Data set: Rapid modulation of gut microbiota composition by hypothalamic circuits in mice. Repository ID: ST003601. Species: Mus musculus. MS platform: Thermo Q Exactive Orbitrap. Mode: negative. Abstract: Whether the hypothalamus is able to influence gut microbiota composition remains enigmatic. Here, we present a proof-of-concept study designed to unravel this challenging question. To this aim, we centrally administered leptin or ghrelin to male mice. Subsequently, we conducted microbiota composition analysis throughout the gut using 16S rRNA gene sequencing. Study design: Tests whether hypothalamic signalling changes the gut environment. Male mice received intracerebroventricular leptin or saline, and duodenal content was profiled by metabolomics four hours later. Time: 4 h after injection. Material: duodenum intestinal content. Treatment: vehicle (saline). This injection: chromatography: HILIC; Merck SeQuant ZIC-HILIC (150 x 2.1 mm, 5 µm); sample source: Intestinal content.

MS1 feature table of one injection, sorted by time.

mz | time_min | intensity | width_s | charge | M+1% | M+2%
164.8371 | 15.73 | 2.7e5 | 26 | - | - | -
381.1897 | 15.73 | 1.3e5 | 19 | - | - | -
159.8798 | 15.73 | 9.5e4 | 26 | - | - | -
158.8477 | 15.73 | 6.6e4 | 39 | - | - | -
180.9007 | 15.73 | 6.2e4 | 45 | - | - | -
185.8667 | 15.73 | 5.7e4 | 19 | - | - | -
88.0045 | 15.73 | 4.8e4 | 48 | - | - | -
69.0095 | 15.73 | 4.0e4 | 203 | - | - | -
178.0520 | 15.73 | 4.0e4 | 48 | - | - | -
208.9352 | 15.79 | 9.3e4 | 42 | - | - | -
462.2385 | 15.79 | 7.5e4 | 13 | - | - | -
216.8775 | 15.79 | 6.3e4 | 26 | - | - | -
258.9156 | 15.79 | 6.3e4 | 51 | - | - | -
130.9849 | 15.79 | 5.8e4 | 64 | - | - | -
211.9141 | 15.79 | 5.1e4 | 35 | - | - | -
148.9507 | 15.79 | 4.1e4 | 32 | - | - | -
241.8994 | 15.79 | 4.0e4 | 23 | - | - | -
200.0937 | 15.79 | 3.6e4 | 26 | - | - | -
372.2256 | 15.79 | 3.3e4 | 13 | - | - | -
172.0989 | 15.79 | 2.6e4 | 35 | - | - | -
91.0277 | 15.84 | 4.5e5 | 51 | - | - | -
229.1560 | 15.84 | 4.4e4 | 65 | - | - | -
146.9641 | 15.84 | 4.3e4 | 42 | - | - | -
172.8688 | 15.84 | 4.0e4 | 29 | - | - | -
116.0367 | 15.90 | 2.3e5 | 19 | - | - | -
345.2147 | 15.90 | 2.1e5 | 16 | - | - | -
102.0206 | 15.90 | 1.4e5 | 23 | - | - | -
226.9666 | 15.90 | 9.3e4 | 32 | - | - | -
159.9804 | 15.90 | 8.5e4 | 45 | - | - | -
107.9951 | 15.90 | 5.7e4 | 84 | - | - | -
213.1250 | 15.90 | 4.7e4 | 36 | - | - | -
294.9536 | 15.90 | 4.3e4 | 23 | - | - | -
157.0377 | 15.90 | 4.1e4 | 42 | - | - | -
227.1406 | 15.90 | 4.0e4 | 71 | - | - | -
197.8905 | 15.90 | 3.7e4 | 23 | - | - | -
147.9641 | 15.90 | 2.7e4 | 26 | - | - | -
129.9770 | 15.95 | 3.8e5 | 55 | - | - | -
148.0450 | 15.95 | 3.0e5 | 52 | - | - | -
235.9539 | 15.95 | 2.8e5 | 45 | - | - | -
88.0412 | 15.95 | 1.5e5 | 16 | - | - | -
180.9739 | 15.95 | 1.1e5 | 55 | - | - | -
90.9879 | 15.95 | 7.4e4 | 138 | - | - | -
148.9712 | 15.95 | 7.0e4 | 29 | - | - | -
175.9696 | 15.95 | 6.2e4 | 48 | - | - | -
207.9192 | 15.95 | 5.9e4 | 48 | - | - | -
170.8719 | 15.95 | 5.6e4 | 32 | - | - | -
162.9411 | 15.95 | 4.1e4 | 68 | - | - | -
243.9565 | 15.95 | 3.7e4 | 29 | - | - | -
165.0760 | 15.95 | 3.4e4 | 42 | - | - | -
210.9324 | 15.95 | 2.9e4 | 42 | - | - | -
258.1821 | 16.00 | 6.7e5 | 13 | - | - | -
90.9829 | 16.00 | 2.1e5 | 19 | - | - | -
91.0181 | 16.00 | 1.0e5 | 77 | - | - | -
160.9772 | 16.00 | 9.5e4 | 42 | - | - | -
121.9453 | 16.00 | 7.2e4 | 68 | - | - | -
130.0633 | 16.00 | 6.4e4 | 61 | - | - | -
267.0723 | 16.00 | 5.0e4 | 58 | - | - | -
242.0523 | 16.00 | 4.8e4 | 26 | - | - | -
233.9304 | 16.00 | 3.8e4 | 32 | - | - | -
185.0575 | 16.00 | 3.3e4 | 74 | - | - | -
68.9958 | 16.06 | 3.6e5 | 22 | - | - | -
257.0715 | 16.06 | 2.1e5 | 13 | - | - | -
96.0100 | 16.06 | 6.5e4 | 116 | - | - | -
162.9835 | 16.06 | 5.2e4 | 109 | - | - | -
223.0465 | 16.06 | 4.4e4 | 229 | - | - | -
160.0415 | 16.06 | 3.8e4 | 48 | - | - | -
212.0215 | 16.11 | 1.2e5 | 16 | - | - | -
253.9870 | 16.11 | 8.5e4 | 16 | - | - | -
322.1521 | 16.11 | 4.0e4 | 13 | - | - | -
137.0467 | 16.11 | 3.6e4 | 22 | - | - | -
309.1317 | 16.16 | 9.0e5 | 13 | - | - | -
226.0698 | 16.16 | 6.5e5 | 13 | - | - | -
318.1431 | 16.16 | 4.9e5 | 13 | - | - | -
222.0501 | 16.16 | 4.3e5 | 19 | - | - | -
239.0402 | 16.16 | 4.0e5 | 19 | - | - | -
190.0397 | 16.16 | 2.9e5 | 13 | - | - | -
331.1138 | 16.16 | 2.6e5 | 13 | - | - | -
155.0605 | 16.16 | 2.0e5 | 13 | - | - | -
162.0712 | 16.16 | 2.0e5 | 13 | - | - | -
340.1254 | 16.16 | 1.9e5 | 13 | - | - | -
231.0613 | 16.16 | 1.3e5 | 19 | - | - | -
248.0510 | 16.16 | 1.1e5 | 16 | - | - | -
137.0368 | 16.16 | 1.0e5 | 19 | - | - | -
199.0509 | 16.16 | 8.0e4 | 10 | - | - | -
282.0053 | 16.16 | 7.9e4 | 10 | - | - | -
274.0112 | 16.16 | 7.5e4 | 13 | - | - | -
294.9903 | 16.16 | 7.3e4 | 13 | - | - | -
290.0371 | 16.16 | 6.3e4 | 16 | - | - | -
162.0780 | 16.16 | 5.7e4 | 42 | - | - | -
119.0555 | 16.16 | 4.1e4 | 45 | - | - | -
221.0321 | 16.16 | 3.7e4 | 19 | - | - | -
152.9971 | 16.16 | 3.7e4 | 68 | - | - | -
62.9853 | 16.16 | 3.4e4 | 32 | - | - | -
136.0529 | 16.16 | 3.4e4 | 23 | - | - | -
94.0121 | 16.22 | 6.2e4 | 68 | - | - | -
328.0278 | 16.22 | 5.0e4 | 19 | - | - | -
84.0097 | 16.22 | 4.9e4 | 55 | - | - | -
220.9629 | 16.22 | 2.8e4 | 13 | - | - | -
167.0472 | 16.27 | 4.9e4 | 48 | - | - | -
235.9539 | 16.33 | 2.8e5 | 13 | - | - | -
130.9586 | 16.33 | 7.7e4 | 16 | - | - | -
236.0053 | 16.33 | 3.6e4 | 32 | - | - | -
157.0516 | 16.33 | 2.4e4 | 26 | - | - | -
182.9233 | 16.38 | 2.7e4 | 77 | - | - | -
90.9935 | 16.43 | 2.0e5 | 19 | - | - | -
182.9976 | 16.43 | 1.2e5 | 103 | - | - | -
345.2146 | 16.43 | 1.1e5 | 16 | - | - | -
229.0050 | 16.43 | 9.7e4 | 109 | - | - | -
257.0658 | 16.43 | 5.2e4 | 13 | - | - | -
134.0009 | 16.43 | 4.3e4 | 36 | - | - | -
188.9338 | 16.43 | 4.3e4 | 36 | - | - | -
138.0321 | 16.43 | 3.2e4 | 19 | - | - | -
131.0839 | 16.49 | 9.1e5 | 13 | - | - | -
393.2216 | 16.49 | 5.8e5 | 13 | - | - | -
241.0921 | 16.49 | 4.4e5 | 19 | 1 | 14 | -
347.2162 | 16.49 | 3.8e5 | 10 | - | - | -
584.3236 | 16.49 | 2.1e5 | 10 | - | - | -
397.1845 | 16.49 | 1.2e5 | 13 | - | - | -
137.0256 | 16.49 | 7.9e4 | 126 | - | - | -
126.0210 | 16.49 | 6.5e4 | 58 | - | - | -
135.0520 | 16.49 | 3.4e4 | 84 | - | - | -
236.1004 | 16.54 | 2.6e5 | 19 | - | - | -
209.0816 | 16.54 | 1.2e5 | 19 | - | - | -
533.1049 | 16.54 | 9.9e4 | 13 | - | - | -
185.0131 | 16.54 | 9.3e4 | 26 | - | - | -
142.9829 | 16.54 | 8.7e4 | 58 | - | - | -
156.0789 | 16.54 | 8.0e4 | 16 | - | - | -
369.1985 | 16.54 | 7.7e4 | 13 | - | - | -
319.0350 | 16.54 | 6.6e4 | 19 | - | - | -
115.0162 | 16.54 | 5.3e4 | 190 | - | - | -
276.1389 | 16.54 | 5.1e4 | 19 | - | - | -
99.0095 | 16.54 | 4.1e4 | 32 | - | - | -
373.2204 | 16.60 | 1.6e5 | 16 | - | - | -
258.0817 | 16.60 | 1.3e5 | 19 | - | - | -
182.9807 | 16.60 | 1.2e5 | 58 | - | - | -
168.0790 | 16.60 | 9.2e4 | 13 | - | - | -
90.9812 | 16.65 | 4.2e5 | 77 | - | - | -
90.9984 | 16.65 | 2.2e5 | 61 | - | - | -
272.1727 | 16.65 | 1.1e5 | 19 | - | - | -
240.9110 | 16.65 | 4.8e4 | 29 | - | - | -
116.9085 | 16.65 | 4.7e4 | 55 | - | - | -
130.0634 | 16.65 | 4.2e4 | 132 | - | - | -
129.0319 | 16.65 | 4.0e4 | 61 | - | - | -
299.0971 | 16.65 | 3.8e4 | 45 | - | - | -
297.1132 | 16.65 | 3.2e4 | 52 | - | - | -
162.8403 | 16.70 | 4.5e5 | 13 | - | - | -
255.1098 | 16.70 | 2.3e5 | 19 | - | - | -
207.9193 | 16.70 | 6.6e4 | 16 | - | - | -
84.0097 | 16.70 | 4.6e4 | 110 | - | - | -
174.0418 | 16.70 | 3.4e4 | 39 | - | - | -
125.0006 | 16.70 | 2.8e4 | 26 | - | - | -
187.8619 | 16.76 | 5.0e5 | 13 | - | - | -
160.8431 | 16.76 | 4.2e5 | 13 | - | - | -
189.8589 | 16.76 | 3.2e5 | 13 | - | - | -
214.8806 | 16.76 | 1.7e5 | 13 | - | - | -
164.8372 | 16.76 | 1.2e5 | 13 | - | - | -
237.9505 | 16.76 | 5.4e4 | 139 | - | - | -
114.9911 | 16.76 | 4.9e4 | 94 | - | - | -
162.0572 | 16.76 | 3.9e4 | 113 | - | - | -
137.0469 | 16.76 | 3.3e4 | 26 | - | - | -
220.9625 | 16.76 | 2.8e4 | 39 | - | - | -
225.0999 | 16.81 | 3.3e5 | 19 | - | - | -
288.0947 | 16.81 | 8.4e4 | 23 | - | - | -
91.0281 | 16.86 | 4.3e5 | 16 | - | - | -
91.0304 | 16.86 | 5.8e4 | 32 | - | - | -
118.0241 | 16.86 | 4.8e4 | 74 | - | - | -
313.9309 | 16.86 | 4.8e4 | 39 | - | - | -
132.0679 | 16.86 | 3.8e4 | 93 | - | - | -
127.0526 | 16.86 | 3.8e4 | 42 | - | - | -
139.0048 | 16.86 | 3.7e4 | 77 | - | - | -
235.9539 | 16.92 | 5.5e5 | 84 | - | - | -
273.0199 | 16.92 | 3.9e5 | 16 | - | - | -
218.9641 | 16.92 | 2.6e5 | 32 | - | - | -
121.0307 | 16.92 | 2.0e5 | 730 | - | - | -
172.9587 | 16.92 | 1.9e5 | 23 | - | - | -
208.9352 | 16.92 | 1.5e5 | 78 | - | - | -
291.0283 | 16.92 | 1.4e5 | 16 | - | - | -
192.0344 | 16.92 | 7.2e4 | 52 | - | - | -
255.0098 | 16.92 | 7.1e4 | 23 | - | - | -
210.9321 | 16.92 | 6.0e4 | 110 | - | - | -
98.0256 | 16.92 | 4.5e4 | 129 | - | - | -
172.0989 | 16.92 | 2.8e4 | 29 | - | - | -
158.0469 | 16.92 | 2.7e4 | 32 | - | - | -
200.0937 | 16.92 | 2.5e4 | 26 | - | - | -
436.2199 | 16.97 | 9.6e4 | 13 | - | - | -
153.1136 | 16.97 | 8.0e4 | 19 | - | - | -
236.9535 | 16.97 | 6.7e4 | 78 | - | - | -
244.1666 | 17.02 | 1.6e5 | 13 | - | - | -
262.9896 | 17.02 | 5.6e4 | 65 | - | - | -
666.1633 | 17.02 | 2.8e4 | 36 | - | - | -
229.0059 | 17.08 | 9.4e4 | 87 | - | - | -
424.2051 | 17.08 | 6.8e4 | 16 | - | - | -
178.0520 | 17.08 | 3.6e4 | 52 | - | - | -
91.0271 | 17.13 | 3.2e5 | 19 | - | - | -
239.1150 | 17.13 | 4.2e4 | 13 | - | - | -
168.0441 | 17.13 | 3.8e4 | 45 | - | - | -
182.9227 | 17.13 | 2.4e4 | 19 | - | - | -
90.9811 | 17.19 | 4.2e5 | 77 | - | - | -
473.2262 | 17.19 | 1.0e5 | 13 | - | - | -
68.9958 | 17.24 | 4.0e5 | 52 | - | - | -
255.1098 | 17.24 | 2.2e5 | 16 | - | - | -
88.0412 | 17.24 | 5.7e4 | 78 | - | - | -
235.9265 | 17.24 | 4.2e4 | 49 | - | - | -
186.0781 | 17.24 | 3.2e4 | 36 | - | - | -
134.0009 | 17.24 | 3.0e4 | 16 | - | - | -
226.0654 | 17.29 | 8.2e4 | 120 | - | - | -
181.9386 | 17.29 | 7.7e4 | 177 | - | - | -
277.0126 | 17.29 | 5.9e4 | 13 | - | - | -
114.0573 | 17.29 | 3.9e4 | 58 | - | - | -
304.2362 | 17.29 | 3.3e4 | 26 | - | - | -
313.1883 | 17.35 | 9.6e4 | 13 | - | - | -
171.9481 | 17.35 | 2.6e4 | 52 | - | - | -
131.0838 | 17.40 | 8.5e4 | 20 | - | - | -
325.2388 | 17.40 | 5.4e4 | 110 | - | - | -
119.0555 | 17.40 | 3.1e4 | 39 | - | - | -
88.9886 | 17.45 | 4.7e4 | 116 | - | - | -
236.0052 | 17.45 | 4.1e4 | 16 | - | - | -
116.0729 | 17.45 | 4.0e4 | 32 | - | - | -
249.9422 | 17.45 | 2.8e4 | 52 | - | - | -
228.9993 | 17.51 | 1.8e5 | 55 | - | - | -
148.0449 | 17.51 | 1.7e5 | 87 | - | - | -
182.9976 | 17.51 | 1.1e5 | 68 | - | - | -
224.0779 | 17.51 | 6.2e4 | 23 | - | - | -
112.0417 | 17.51 | 4.9e4 | 39 | - | - | -
146.0293 | 17.56 | 3.1e4 | 71 | - | - | -
75.0090 | 17.62 | 5.2e5 | 354 | - | - | -
83.0256 | 17.62 | 1.6e5 | 203 | - | - | -
201.1251 | 17.62 | 1.2e5 | 26 | - | - | -
282.1206 | 17.62 | 9.9e4 | 13 | - | - | -
90.9861 | 17.62 | 5.7e4 | 26 | - | - | -
99.0095 | 17.62 | 5.4e4 | 65 | - | - | -
205.0359 | 17.62 | 4.7e4 | 55 | - | - | -
172.9424 | 17.62 | 3.7e4 | 13 | - | - | -
238.9320 | 17.62 | 2.7e4 | 29 | - | - | -
68.9958 | 17.67 | 4.2e5 | 26 | - | - | -
268.1049 | 17.67 | 8.6e4 | 16 | - | - | -
241.0945 | 17.67 | 6.4e4 | 16 | - | - | -
156.0677 | 17.67 | 4.8e4 | 71 | - | - | -
157.0377 | 17.67 | 4.3e4 | 65 | - | - | -
243.0098 | 17.67 | 3.9e4 | 68 | - | - | -
243.0623 | 17.67 | 3.2e4 | 42 | - | - | -
158.0582 | 17.73 | 2.5e5 | 90 | - | - | -
248.9604 | 17.73 | 1.1e5 | 193 | - | - | -
211.0842 | 17.73 | 1.0e5 | 23 | - | - | -
107.9951 | 17.73 | 8.6e4 | 135 | - | - | -
124.9851 | 17.73 | 4.9e4 | 20 | - | - | -
208.0830 | 17.73 | 4.1e4 | 23 | - | - | -
242.0522 | 17.73 | 3.7e4 | 19 | - | - | -
91.0217 | 17.78 | 6.6e4 | 58 | - | - | -
124.9563 | 17.78 | 5.1e4 | 13 | - | - | -
84.9437 | 17.78 | 4.6e4 | 174 | - | - | -
116.9085 | 17.78 | 3.7e4 | 16 | - | - | -
181.0377 | 17.78 | 3.6e4 | 123 | - | - | -
152.9971 | 17.78 | 2.8e4 | 36 | - | - | -
176.9178 | 17.83 | 2.6e5 | 16 | - | - | -
248.9219 | 17.83 | 1.4e5 | 107 | - | - | -
198.8995 | 17.83 | 1.2e5 | 16 | - | - | -
88.0045 | 17.83 | 4.6e4 | 26 | - | - | -
62.9854 | 17.83 | 4.1e4 | 145 | - | - | -
139.0049 | 17.89 | 3.9e4 | 39 | - | - | -
159.9730 | 17.94 | 1.4e5 | 26 | - | - | -
343.8936 | 17.94 | 3.2e4 | 29 | - | - | -
91.0275 | 17.99 | 4.3e5 | 61 | - | - | -
144.0315 | 17.99 | 1.4e5 | 23 | - | - | -
109.0420 | 17.99 | 1.1e5 | 74 | - | - | -
92.9287 | 17.99 | 7.7e4 | 49 | - | - | -
136.0358 | 17.99 | 6.6e4 | 97 | - | - | -
229.1560 | 17.99 | 5.7e4 | 91 | - | - | -
158.0470 | 17.99 | 5.3e4 | 113 | - | - | -
213.1251 | 17.99 | 4.1e4 | 45 | - | - | -
141.0318 | 17.99 | 3.8e4 | 52 | - | - | -
116.0367 | 18.05 | 1.9e5 | 39 | - | - | -
163.8740 | 18.05 | 4.3e4 | 42 | - | - | -
220.9626 | 18.05 | 3.7e4 | 48 | - | - | -
274.1518 | 18.10 | 2.2e5 | 13 | - | - | -
264.9342 | 18.10 | 3.4e4 | 45 | - | - | -
68.9958 | 18.16 | 3.9e5 | 64 | - | - | -
182.9974 | 18.16 | 1.2e5 | 64 | - | - | -
82.9466 | 18.16 | 5.8e4 | 116 | - | - | -
197.0230 | 18.16 | 4.7e4 | 123 | - | - | -
303.1672 | 18.16 | 4.4e4 | 23 | - | - | -
126.9063 | 18.16 | 4.4e4 | 61 | - | - | -
286.9505 | 18.16 | 3.6e4 | 26 | - | - | -
169.0630 | 18.16 | 3.4e4 | 32 | - | - | -
208.0831 | 18.16 | 3.1e4 | 23 | - | - | -
666.1641 | 18.16 | 2.9e4 | 58 | - | - | -
157.0378 | 18.21 | 5.1e4 | 77 | - | - | -
162.0500 | 18.21 | 4.1e4 | 136 | - | - | -
216.1358 | 18.26 | 2.8e5 | 19 | - | - | -
197.8087 | 18.37 | 2.1e5 | 6 | - | - | -
255.8220 | 18.37 | 1.5e5 | 19 | - | - | -
186.0781 | 18.37 | 4.3e4 | 42 | - | - | -
90.9720 | 18.37 | 4.0e4 | 29 | - | - | -
244.9854 | 18.37 | 2.7e4 | 13 | - | - | -
246.1459 | 18.42 | 4.4e5 | 16 | - | - | -
257.8192 | 18.42 | 1.2e5 | 23 | - | - | -
163.0412 | 18.42 | 6.7e4 | 77 | - | - | -
118.0241 | 18.42 | 4.2e4 | 13 | - | - | -
165.8375 | 18.42 | 3.4e4 | 36 | - | - | -
224.0417 | 18.48 | 1.2e5 | 36 | - | - | -
309.1416 | 18.48 | 8.8e4 | 13 | - | - | -
192.0675 | 18.48 | 5.6e4 | 23 | - | - | -
160.0415 | 18.48 | 4.5e4 | 158 | - | - | -
236.0053 | 18.48 | 3.9e4 | 87 | - | - | -
73.9708 | 18.48 | 3.7e4 | 113 | - | - | -
91.0144 | 18.53 | 1.4e5 | 23 | - | - | -
148.0450 | 18.53 | 1.3e5 | 77 | - | - | -
202.1205 | 18.53 | 1.3e5 | 13 | - | - | -
260.1362 | 18.59 | 1.6e5 | 16 | - | - | -
181.0377 | 18.59 | 5.6e4 | 106 | - | - | -
141.0207 | 18.59 | 5.0e4 | 26 | - | - | -
137.0467 | 18.59 | 4.5e4 | 145 | - | - | -
135.0520 | 18.59 | 3.9e4 | 32 | - | - | -
75.0090 | 18.64 | 5.8e5 | 58 | - | - | -
90.9808 | 18.64 | 4.1e5 | 19 | - | - | -
102.0206 | 18.64 | 2.0e5 | 29 | - | - | -
311.2227 | 18.64 | 5.2e4 | 81 | - | - | -
96.0100 | 18.64 | 5.2e4 | 42 | - | - | -
144.9245 | 18.64 | 4.5e4 | 52 | - | - | -
178.0520 | 18.64 | 4.0e4 | 116 | - | - | -
164.9580 | 18.69 | 4.4e4 | 158 | - | - | -
157.0517 | 18.69 | 3.1e4 | 42 | - | - | -
415.2700 | 18.69 | 3.0e4 | 26 | - | - | -
229.0061 | 18.75 | 6.8e4 | 58 | - | - | -
235.9265 | 18.75 | 5.3e4 | 45 | - | - | -
242.9438 | 18.75 | 4.9e4 | 42 | - | - | -
453.3044 | 18.75 | 4.2e4 | 74 | - | - | -
88.0412 | 18.75 | 4.1e4 | 16 | - | - | -
315.8334 | 18.75 | 3.4e4 | 45 | - | - | -
201.0389 | 18.75 | 3.0e4 | 23 | - | - | -
248.8872 | 18.75 | 3.0e4 | 64 | - | - | -
228.9992 | 18.86 | 1.8e5 | 71 | - | - | -
146.9732 | 18.86 | 5.4e4 | 116 | - | - | -
232.1304 | 18.91 | 1.4e5 | 16 | - | - | -
91.0278 | 18.96 | 4.1e5 | 32 | - | - | -
145.9509 | 18.96 | 5.3e4 | 203 | - | - | -
214.9541 | 18.96 | 2.9e4 | 42 | - | - | -
139.0050 | 18.96 | 2.7e4 | 45 | - | - | -
257.8192 | 19.02 | 1.6e5 | 19 | - | - | -
243.0623 | 19.02 | 3.1e4 | 16 | - | - | -
132.0679 | 19.07 | 5.4e4 | 164 | - | - | -
164.9486 | 19.07 | 5.4e4 | 58 | - | - | -
181.9481 | 19.07 | 4.1e4 | 68 | - | - | -
74.0249 | 19.07 | 3.9e4 | 42 | - | - | -
271.2279 | 19.07 | 2.6e4 | 19 | - | - | -
68.9958 | 19.12 | 3.5e5 | 19 | - | - | -
114.9911 | 19.12 | 6.7e4 | 119 | - | - | -
104.9551 | 19.12 | 6.3e4 | 226 | - | - | -
325.2385 | 19.12 | 5.0e4 | 154 | - | - | -
157.8731 | 19.12 | 2.6e4 | 26 | - | - | -
254.0154 | 19.18 | 5.9e4 | 45 | - | - | -
236.9537 | 19.18 | 3.2e4 | 19 | - | - | -
73.0297 | 19.18 | 3.1e4 | 35 | - | - | -
172.8312 | 19.23 | 2.9e5 | 19 | - | - | -
122.8955 | 19.23 | 1.3e5 | 87 | - | - | -
182.9977 | 19.23 | 1.0e5 | 112 | - | - | -
115.0413 | 19.23 | 8.3e4 | 511 | - | - | -
91.9910 | 19.23 | 7.0e4 | 84 | - | - | -
229.0061 | 19.23 | 6.9e4 | 122 | - | - | -
187.8722 | 19.23 | 5.4e4 | 67 | - | - | -
135.9221 | 19.23 | 5.4e4 | 38 | - | - | -
146.9732 | 19.23 | 5.2e4 | 39 | - | - | -
128.8793 | 19.23 | 4.8e4 | 139 | - | - | -
136.9111 | 19.23 | 4.2e4 | 77 | - | - | -
90.9846 | 19.23 | 3.9e4 | 32 | - | - | -
209.9198 | 19.23 | 3.0e4 | 22 | - | - | -
170.8343 | 19.28 | 4.6e5 | 22 | - | - | -
168.8373 | 19.28 | 3.6e5 | 19 | - | - | -
197.8529 | 19.28 | 2.3e5 | 19 | - | - | -
195.8560 | 19.28 | 2.0e5 | 19 | - | - | -
174.8300 | 19.28 | 1.2e5 | 22 | - | - | -
199.8507 | 19.28 | 8.3e4 | 22 | - | - | -
201.8486 | 19.28 | 5.7e4 | 23 | - | - | -
90.9819 | 19.34 | 3.7e5 | 16 | - | - | -
92.0107 | 19.34 | 1.0e5 | 32 | - | - | -
188.8956 | 19.34 | 5.9e4 | 87 | - | - | -
162.9835 | 19.34 | 5.3e4 | 325 | - | - | -
88.9886 | 19.34 | 4.2e4 | 87 | - | - | -
160.0415 | 19.39 | 3.5e4 | 23 | - | - | -
246.9877 | 19.44 | 4.9e4 | 164 | - | - | -
88.0046 | 19.44 | 4.3e4 | 39 | - | - | -
131.0475 | 19.44 | 3.7e4 | 35 | - | - | -
176.8270 | 19.44 | 3.1e4 | 16 | - | - | -
191.8560 | 19.50 | 7.2e5 | 109 | - | - | -
185.8665 | 19.50 | 5.0e5 | 87 | - | - | -
90.9808 | 19.50 | 4.3e5 | 26 | - | - | -
161.8768 | 19.50 | 3.9e5 | 109 | - | - | -
190.8595 | 19.50 | 1.1e5 | 109 | - | - | -
204.9251 | 19.50 | 6.7e4 | 68 | - | - | -
209.9496 | 19.50 | 6.4e4 | 100 | - | - | -
182.8975 | 19.50 | 3.9e4 | 96 | - | - | -
153.0317 | 19.50 | 2.8e4 | 48 | - | - | -
186.8651 | 19.50 | 2.7e4 | 26 | - | - | -
241.8992 | 19.55 | 4.5e5 | 84 | - | - | -
231.9438 | 19.55 | 1.3e5 | 68 | - | - | -
224.9998 | 19.55 | 7.4e4 | 100 | - | - | -
467.3013 | 19.55 | 4.6e4 | 61 | - | - | -
124.8923 | 19.55 | 4.4e4 | 71 | - | - | -
143.0724 | 19.55 | 3.1e4 | 80 | - | - | -
91.0284 | 19.60 | 3.9e5 | 19 | - | - | -
